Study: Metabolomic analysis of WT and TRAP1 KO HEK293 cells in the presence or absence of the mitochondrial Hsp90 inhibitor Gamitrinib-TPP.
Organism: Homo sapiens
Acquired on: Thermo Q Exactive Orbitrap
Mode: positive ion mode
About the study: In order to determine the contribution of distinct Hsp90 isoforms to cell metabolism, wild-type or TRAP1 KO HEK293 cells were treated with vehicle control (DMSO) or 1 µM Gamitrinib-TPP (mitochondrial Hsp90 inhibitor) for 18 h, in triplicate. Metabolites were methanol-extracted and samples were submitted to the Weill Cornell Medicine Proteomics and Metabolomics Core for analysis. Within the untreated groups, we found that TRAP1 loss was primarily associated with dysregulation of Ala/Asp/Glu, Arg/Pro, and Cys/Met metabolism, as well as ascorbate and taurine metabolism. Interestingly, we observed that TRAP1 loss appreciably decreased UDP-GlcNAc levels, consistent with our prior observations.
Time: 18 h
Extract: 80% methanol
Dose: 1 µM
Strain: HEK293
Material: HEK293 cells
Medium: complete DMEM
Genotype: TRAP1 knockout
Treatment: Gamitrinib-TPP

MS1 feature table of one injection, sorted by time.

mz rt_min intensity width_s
600.395 2.02 2.1e5 9
454.301 2.02 1.9e5 10
375.214 2.02 1.9e5 13
472.348 2.02 1.4e5 11
572.364 2.02 1.4e5 13
514.322 2.02 1.0e5 11
630.406 2.02 9.6e4 10
414.306 2.02 9.6e4 13
398.311 2.02 7.5e4 11
658.437 2.02 6.7e4 11
576.411 2.02 5.0e4 11
794.605 2.02 4.6e4 15
532.384 2.02 4.0e4 11
399.251 2.02 3.7e4 7
766.573 2.02 3.2e4 15
488.358 2.02 3.0e4 11
412.254 2.02 3.0e4 14
428.322 2.02 3.0e4 14
794.569 2.02 2.9e4 11
674.432 2.02 2.9e4 9
752.515 2.02 2.9e4 11
382.317 2.02 2.3e4 11
512.416 2.02 2.0e4 11
89.059 2.02 1.8e4 7
830.566 2.02 1.6e4 9
808.584 2.05 2.2e5 14
784.584 2.05 2.1e5 14
103.075 2.05 1.3e5 9
730.538 2.05 1.2e5 14
746.568 2.05 1.0e5 14
810.599 2.05 9.0e4 14
780.553 2.05 8.6e4 13
88.569 2.05 6.7e4 13
768.589 2.05 6.4e4 11
458.234 2.05 4.9e4 11
460.269 2.05 4.3e4 11
563.307 2.05 4.0e4 11
792.588 2.05 3.9e4 9
446.254 2.05 3.2e4 11
744.589 2.05 3.1e4 15
558.348 2.05 3.0e4 7
556.442 2.05 3.0e4 10
804.552 2.05 2.9e4 13
665.463 2.05 2.5e4 11
410.275 2.05 2.4e4 9
482.405 2.05 2.4e4 18
84.508 2.05 2.2e4 11
455.334 2.05 2.2e4 14
514.395 2.05 2.0e4 6
778.574 2.05 1.8e4 11
570.457 2.05 1.7e4 12
387.193 2.07 1.2e5 11
310.259 2.07 1.2e5 11
806.569 2.07 8.5e4 13
175.133 2.07 8.4e4 11
352.233 2.07 8.2e4 10
768.553 2.07 6.8e4 14
772.585 2.07 6.5e4 13
832.584 2.07 5.9e4 11
119.085 2.07 5.8e4 11
395.311 2.07 5.7e4 15
754.537 2.07 5.5e4 10
410.348 2.07 5.3e4 13
101.096 2.07 5.0e4 10
750.542 2.07 3.9e4 9
450.379 2.07 3.9e4 14
79.990 2.07 3.8e4 31
724.527 2.07 3.1e4 13
518.275 2.07 2.8e4 11
422.348 2.07 2.5e4 10
474.285 2.07 2.4e4 9
526.432 2.07 2.3e4 10
740.522 2.07 2.3e4 14
322.223 2.07 2.2e4 9
468.390 2.07 2.0e4 15
796.582 2.07 2.0e4 7
281.138 2.09 1.5e5 11
368.228 2.09 9.3e4 11
756.554 2.09 8.9e4 11
404.220 2.09 7.2e4 11
704.522 2.09 6.2e4 13
904.590 2.09 4.7e4 11
337.258 2.09 4.6e4 13
488.300 2.09 4.3e4 11
834.599 2.09 4.2e4 11
766.537 2.09 4.1e4 14
187.096 2.09 3.8e4 14
836.614 2.09 3.7e4 14
84.057 2.09 3.1e4 22
444.332 2.09 2.7e4 6
211.144 2.09 2.7e4 17
441.208 2.09 2.4e4 11
81.393 2.09 2.0e4 7
776.579 2.09 2.0e4 6
365.217 2.09 1.7e4 5
387.180 2.11 1.1e5 11
263.149 2.11 7.2e4 10
135.080 2.11 6.5e4 11
744.553 2.11 6.3e4 14
294.191 2.11 5.7e4 11
